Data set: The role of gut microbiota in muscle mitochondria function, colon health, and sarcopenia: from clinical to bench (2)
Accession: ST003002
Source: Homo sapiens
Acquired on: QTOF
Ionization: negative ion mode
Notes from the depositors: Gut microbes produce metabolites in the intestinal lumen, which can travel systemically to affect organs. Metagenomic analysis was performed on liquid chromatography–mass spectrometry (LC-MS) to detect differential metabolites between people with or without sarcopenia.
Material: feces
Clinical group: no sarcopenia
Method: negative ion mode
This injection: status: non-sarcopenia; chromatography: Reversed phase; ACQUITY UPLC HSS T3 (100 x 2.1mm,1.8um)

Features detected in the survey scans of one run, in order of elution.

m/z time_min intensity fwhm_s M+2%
468.211 4.81 6.6e2 5 -
303.171 4.81 6.1e2 3 -
563.235 4.81 5.3e2 4 -
289.071 4.81 5.2e2 4 -
320.090 4.81 4.8e2 4 -
619.276 4.81 4.2e2 4 -
336.157 4.81 3.3e2 4 -
143.865 4.82 8.6e2 14 -
113.097 4.82 6.4e2 26 -
341.149 4.82 5.0e2 3 -
377.122 4.82 4.2e2 3 -
377.161 4.82 3.3e2 3 -
371.170 4.83 8.9e2 3 -
419.148 4.83 4.7e2 3 -
257.138 4.83 3.2e2 2 -
391.182 4.84 3.4e2 7 -
470.228 4.85 1.1e3 2 -
237.077 4.85 5.4e2 3 -
345.154 4.85 5.2e2 3 -
533.223 4.85 5.0e2 3 -
432.240 4.85 4.9e2 3 -
385.221 4.85 3.5e2 16 -
215.129 4.85 3.4e2 13 -
355.175 4.86 4.8e2 19 -
178.834 4.86 4.8e2 12 -
223.841 4.86 4.0e2 4 -
571.251 4.86 3.9e2 11 -
343.173 4.86 3.8e2 2 -
409.258 4.86 8.4e2 2 -
259.816 4.86 8.2e2 11 -
363.145 4.86 8.0e2 3 -
176.837 4.86 4.9e2 13 -
298.166 4.87 4.7e2 2 -
383.206 4.87 3.4e2 11 -
358.093 4.88 5.4e2 4 -
115.077 4.88 5.0e2 22 -
437.971 4.88 3.5e2 3 -
473.948 4.89 6.1e2 3 -
427.100 4.89 5.5e2 3 -
281.102 4.89 5.3e2 2 -
475.945 4.89 4.9e2 2 -
583.180 4.89 4.7e2 2 -
439.969 4.89 2.7e2 2 -
365.207 4.90 1.2e3 3 -
528.046 4.90 9.9e2 3 -
402.187 4.90 8.7e2 3 -
364.139 4.90 8.2e2 3 -
448.222 4.90 7.0e2 4 -
404.186 4.90 3.9e2 5 -
449.224 4.90 3.6e2 2 -
301.144 4.91 9.3e2 2 -
337.121 4.91 4.3e2 3 -
530.042 4.91 3.9e2 4 -
335.195 4.91 3.9e2 4 -
249.978 4.91 2.8e2 4 -
185.118 4.91 5.0e2 19 -
387.107 4.91 3.9e2 5 -
565.250 4.92 1.0e3 3 -
412.172 4.92 8.5e2 5 -
500.202 4.92 7.1e2 4 -
538.229 4.92 4.3e2 2 -
603.281 4.92 3.7e2 6 -
331.174 4.92 3.4e2 5 -
201.834 4.93 4.5e2 10 -
255.151 4.93 3.0e2 2 -
352.195 4.93 2.9e2 5 -
450.186 4.93 2.7e2 5 -
271.154 4.94 7.6e2 7 -
373.185 4.95 1.2e3 4 -
407.279 4.95 1.1e3 2 -
234.113 4.95 6.4e2 2 -
486.223 4.95 5.3e2 12 -
526.048 4.96 1.1e3 6 -
138.019 4.96 1.0e3 14 -
535.238 4.96 7.3e2 2 -
124.077 4.96 5.9e2 6 -
201.802 4.96 4.4e2 13 -
299.149 4.96 4.1e2 6 -
253.051 4.96 3.7e2 2 -
488.239 4.96 3.5e2 3 -
224.826 4.96 3.4e2 9 -
369.191 4.96 3.3e2 7 -
273.134 4.96 4.3e2 2 -
427.233 4.96 3.5e2 9 -
381.191 4.96 3.3e2 8 -
287.148 4.96 3.2e2 5 -
363.946 4.96 2.8e2 5 -
202.116 4.97 1.1e3 7 -
139.113 4.97 8.7e2 3 -
481.280 4.99 7.9e2 3 -
416.891 4.99 3.9e2 5 -
411.237 4.99 3.0e2 6 -
263.011 5.00 1.0e3 4 -
491.284 5.00 6.5e2 8 -
309.038 5.00 6.3e2 5 -
583.936 5.00 5.4e2 4 -
447.887 5.00 4.7e2 7 -
265.009 5.00 3.7e2 2 -
154.042 5.00 3.2e2 2 -
578.932 5.00 3.2e2 3 -
198.032 5.01 8.4e2 4 -
359.207 5.01 8.3e2 8 -
199.039 5.01 6.8e2 4 -
183.045 5.01 6.0e2 3 -
414.895 5.01 5.6e2 6 -
182.037 5.01 4.8e2 2 -
213.019 5.01 4.2e2 3 -
285.040 5.01 3.8e2 5 -
137.061 5.01 3.7e2 2 -
772.003 5.01 3.3e2 2 -
312.012 5.01 3.2e2 4 -
453.060 5.01 9.5e2 4 -
255.066 5.01 8.3e2 3 -
352.907 5.01 6.1e2 4 -
155.050 5.01 5.0e2 4 -
379.184 5.01 4.2e2 4 -
343.175 5.01 3.6e2 16 -
243.029 5.01 3.4e2 5 -
385.881 5.02 7.0e2 6 -
223.095 5.03 5.7e2 5 -
565.321 5.03 3.6e2 3 -
371.207 5.03 2.6e2 3 -
183.102 5.04 9.3e2 3 -
589.302 5.04 4.4e2 6 -
983.991 5.04 2.9e2 13 -
483.232 5.05 3.3e2 3 -
449.885 5.05 3.1e2 5 -
158.847 5.06 3.4e2 13 -
119.037 5.06 2.9e2 4 -
387.182 5.06 1.2e3 4 -
479.264 5.06 1.2e3 3 -
542.259 5.06 7.1e2 3 -
164.836 5.07 1.2e3 125 -
245.139 5.07 6.3e2 5 -
429.247 5.07 3.6e2 4 -
373.185 5.08 5.1e2 5 -
187.133 5.08 3.6e2 3 -
673.342 5.08 3.6e2 7 -
273.170 5.09 8.5e2 6 -
331.175 5.09 3.1e2 2 -
363.144 5.10 9.0e2 5 -
432.240 5.10 4.4e2 4 -
321.180 5.10 3.6e2 6 -
407.279 5.11 7.4e2 3 -
327.217 5.11 3.9e2 5 -
443.258 5.11 2.7e2 3 -
502.218 5.11 8.4e2 3 -
213.113 5.11 4.6e2 6 -
653.352 5.11 4.2e2 9 -
235.097 5.11 4.2e2 2 -
463.206 5.12 4.6e2 4 -
659.327 5.12 3.2e2 6 -
285.171 5.13 4.6e2 6 -
484.209 5.13 4.4e2 3 -
1036.992 5.13 3.6e2 23 -
193.816 5.13 3.1e2 6 -
583.180 5.14 5.6e2 3 -
483.224 5.14 4.7e2 9 -
633.291 5.14 4.5e2 4 -
304.077 5.15 7.1e2 4 -
283.098 5.15 4.1e2 2 -
531.294 5.15 4.1e2 3 -
391.179 5.15 2.8e2 9 -
203.832 5.16 3.6e2 24 -
675.322 5.16 3.3e2 3 -
981.016 5.16 3.0e2 4 -
141.868 5.16 1.2e3 46 -
528.280 5.16 6.4e2 3 -
465.284 5.16 5.3e2 2 -
301.165 5.16 5.0e2 7 -
825.404 5.16 4.9e2 2 -
357.156 5.16 2.7e2 4 -
143.865 5.17 7.8e2 47 -
427.232 5.17 3.9e2 47 -
430.226 5.17 3.4e2 2 -
983.991 5.17 3.0e2 4 -
287.186 5.17 2.9e2 2 -
439.270 5.17 2.7e2 4 -
689.338 5.17 2.4e2 3 -
311.150 5.18 4.1e2 5 -
241.144 5.19 3.3e2 3 -
198.069 5.20 7.2e2 4 -
259.182 5.20 3.4e2 10 -
657.346 5.20 6.8e2 4 -
351.138 5.20 3.3e2 3 -
327.217 5.20 2.7e2 3 -
259.816 5.21 1.2e3 46 -
375.274 5.21 5.6e2 3 -
483.234 5.22 5.1e2 8 -
268.953 5.22 3.6e2 5 -
463.208 5.22 3.2e2 2 -
673.341 5.22 2.9e2 3 -
168.030 5.23 6.8e2 10 -
373.178 5.23 6.2e2 3 -
465.284 5.23 3.8e2 2 -
224.826 5.23 3.8e2 24 -
405.263 5.24 1.1e3 4 -
485.236 5.24 5.8e2 4 -
227.129 5.24 5.0e2 11 -
301.165 5.24 4.3e2 5 -
387.238 5.24 3.9e2 5 -
983.990 5.24 2.9e2 4 -
367.211 5.24 2.2e2 3 -
201.025 5.25 4.8e2 16 -
125.874 5.25 3.2e2 9 -
198.907 5.25 3.1e2 4 -
275.139 5.25 3.1e2 2 -
441.243 5.25 4.5e2 5 -
486.225 5.25 4.3e2 3 -
373.259 5.25 4.2e2 5 -
197.903 5.25 4.0e2 18 -
213.112 5.26 5.2e2 8 -
453.248 5.26 3.1e2 17 -
605.296 5.27 8.9e2 5 -
174.121 5.27 5.5e2 24 -
431.180 5.27 4.1e2 8 -
641.270 5.27 3.4e2 3 -
173.083 5.28 4.1e2 4 -
668.290 5.28 3.4e2 4 -
297.169 5.28 3.3e2 3 -
178.834 5.30 6.4e2 49 -
257.138 5.30 4.4e2 3 -
369.227 5.30 4.8e2 9 -
399.200 5.30 3.4e2 8 -
220.846 5.31 3.8e2 16 -
514.892 5.31 3.1e2 22 -
355.175 5.32 4.2e2 20 -
395.169 5.32 2.9e2 2 -
257.166 5.33 1.2e3 3 -
421.258 5.33 9.1e2 4 -
401.184 5.33 7.7e2 3 -
333.180 5.33 6.1e2 4 -
395.205 5.33 3.6e2 13 -
429.211 5.33 3.2e2 3 -
313.165 5.34 7.3e2 7 -
428.208 5.34 6.7e2 10 -
234.038 5.34 5.9e2 2 -
635.306 5.34 3.8e2 4 -
484.253 5.34 3.7e2 3 -
231.063 5.35 8.2e2 3 -
207.020 5.35 3.8e2 2 -
517.314 5.35 3.3e2 2 -
387.200 5.35 8.2e2 5 -
307.050 5.35 5.6e2 3 -
657.347 5.36 8.7e2 3 -
401.253 5.36 5.3e2 14 -
365.196 5.36 3.7e2 3 -
533.310 5.36 3.4e2 3 -
673.342 5.36 3.0e2 9 -
271.060 5.37 1.1e3 5 -
610.323 5.37 6.6e2 3 -
363.941 5.37 3.6e2 11 -
299.185 5.37 3.3e2 5 -
225.112 5.37 2.8e2 2 -
492.293 5.38 5.8e2 15 -
470.274 5.39 1.2e3 3 -
257.082 5.39 6.2e2 3 -
237.113 5.39 5.8e2 2 -
607.311 5.39 5.3e2 5 -
373.259 5.39 4.1e2 4 -
568.120 5.39 3.6e2 2 -
570.117 5.40 3.7e2 2 -
297.983 5.40 3.5e2 17 -
514.892 5.40 3.2e2 12 -
158.847 5.40 3.5e2 6 -
125.874 5.40 2.6e2 3 -
527.228 5.40 2.3e2 2 -
432.239 5.41 3.3e2 2 -
385.222 5.42 5.5e2 23 -
499.150 5.42 4.4e2 2 -
223.840 5.43 5.6e2 9 -
524.154 5.43 4.4e2 3 -
395.243 5.43 4.1e2 10 -
243.899 5.44 3.9e2 24 -
549.339 5.44 3.8e2 6 -
485.219 5.45 4.2e2 3 -
241.144 5.45 3.6e2 27 -
401.215 5.45 2.8e2 7 -
281.106 5.46 9.0e2 5 -
117.020 5.46 4.6e2 162 -
981.015 5.46 3.2e2 17 -
430.225 5.47 1.2e3 5 -
296.114 5.48 1.1e3 3 -
259.154 5.48 9.8e2 5 -
403.245 5.48 3.2e2 3 -
379.175 5.49 4.5e2 3 -
379.212 5.49 3.2e2 2 -
431.227 5.50 4.2e2 4 -
348.107 5.50 3.9e2 2 -
243.160 5.51 3.8e2 45 -
515.311 5.51 3.0e2 3 -
384.177 5.52 1.2e3 3 -
259.182 5.52 9.1e2 4 -
357.158 5.52 7.9e2 4 -
368.182 5.52 7.7e2 3 -
413.166 5.52 5.1e2 3 -
409.185 5.52 5.1e2 6 -
397.222 5.52 4.6e2 17 -
400.171 5.53 4.3e2 2 -
351.138 5.53 3.2e2 5 -
315.160 5.54 9.0e2 4 -
181.124 5.54 5.9e2 2 -
385.183 5.54 5.1e2 5 -
456.270 5.54 4.9e2 5 -
325.165 5.54 4.4e2 9 -
674.337 5.54 3.4e2 3 -
378.155 5.55 6.2e2 3 -
411.237 5.55 6.1e2 43 -
429.248 5.55 5.0e2 44 -
222.831 5.55 4.2e2 14 -
387.238 5.55 5.6e2 9 -
365.196 5.55 5.2e2 3 -
371.206 5.55 4.6e2 23 -
119.037 5.55 3.3e2 10 -
425.217 5.55 2.9e2 7 -
369.228 5.56 9.6e2 4 -
611.342 5.56 6.5e2 4 -
369.188 5.56 3.2e2 6 -
609.327 5.57 5.5e2 3 -
457.278 5.57 4.0e2 37 -
436.223 5.58 6.8e2 3 -
499.219 5.58 3.9e2 3 -
472.200 5.58 3.2e2 2 -
399.238 5.58 3.0e2 12 -
307.166 5.59 8.7e2 5 -
437.224 5.59 3.3e2 3 -
677.294 5.60 3.2e2 2 -
673.341 5.60 3.4e2 3 -
395.243 5.60 3.0e2 7 -
335.197 5.61 1.1e3 3 -
315.181 5.61 7.2e2 5 -
197.118 5.61 6.2e2 4 -
639.336 5.62 3.7e2 2 -
220.846 5.62 3.7e2 26 -
268.954 5.63 2.8e2 7 -
395.206 5.63 2.7e2 4 -
172.994 5.64 5.8e2 4 -
224.826 5.65 3.5e2 8 -
257.175 5.65 3.4e2 7 -
203.832 5.65 4.6e2 14 -
327.217 5.65 3.7e2 6 -
127.113 5.66 8.4e2 34 -
439.244 5.66 6.1e2 9 -
465.284 5.66 4.6e2 20 -
501.235 5.66 4.0e2 4 -
258.819 5.66 2.6e2 3 -
341.196 5.67 5.1e2 58 -
125.873 5.67 2.6e2 3 -
383.206 5.68 5.6e2 21 -
222.830 5.68 4.0e2 4 -
173.013 5.69 3.6e2 26 -
440.275 5.70 1.1e3 4 -
677.294 5.70 3.6e2 7 -
94.981 5.70 3.1e2 4 -
413.255 5.70 1.1e3 6 -
415.257 5.70 3.1e2 3 -
514.892 5.70 3.1e2 13 -
371.242 5.70 2.9e2 4 -
285.170 5.71 8.1e2 4 -
176.837 5.71 6.3e2 61 -
201.834 5.71 5.5e2 28 -
641.317 5.71 4.9e2 10 -
359.269 5.71 4.1e2 2 -
467.298 5.71 2.7e2 5 -
443.257 5.72 5.3e2 5 -
399.200 5.72 3.1e2 4 -
583.295 5.73 3.8e2 4 -
470.275 5.73 3.3e2 2 -
428.211 5.73 3.2e2 2 -
103.977 5.73 2.7e2 5 -
611.343 5.74 6.4e2 4 -
351.992 5.74 3.0e2 2 -
136.892 5.74 2.7e2 3 -
281.106 5.75 1.1e3 4 -
364.940 5.75 6.6e2 3 -
435.237 5.75 3.4e2 10 -
511.325 5.75 3.4e2 10 -
224.826 5.75 3.2e2 8 -
639.336 5.75 5.1e2 3 -
409.188 5.75 4.2e2 10 -
409.222 5.76 5.8e2 33 -
423.237 5.76 3.5e2 11 -
283.119 5.77 1.1e3 3 -
201.113 5.77 6.3e2 3 -
257.176 5.77 3.3e2 5 -
401.215 5.77 2.9e2 6 -
125.874 5.77 2.6e2 3 -
641.353 5.79 1.0e3 4 -
434.208 5.79 4.5e2 4 -
312.181 5.79 3.7e2 2 -
129.092 5.79 1.1e3 30 -
503.335 5.79 4.2e2 3 -
387.200 5.79 3.6e2 3 -
256.822 5.79 2.6e2 3 -
399.239 5.79 2.6e2 4 -
437.252 5.79 2.4e2 5 -
327.180 5.80 3.5e2 8 -
341.196 5.80 3.3e2 3 -
472.199 5.81 3.3e2 4 -
483.294 5.81 3.0e2 6 -
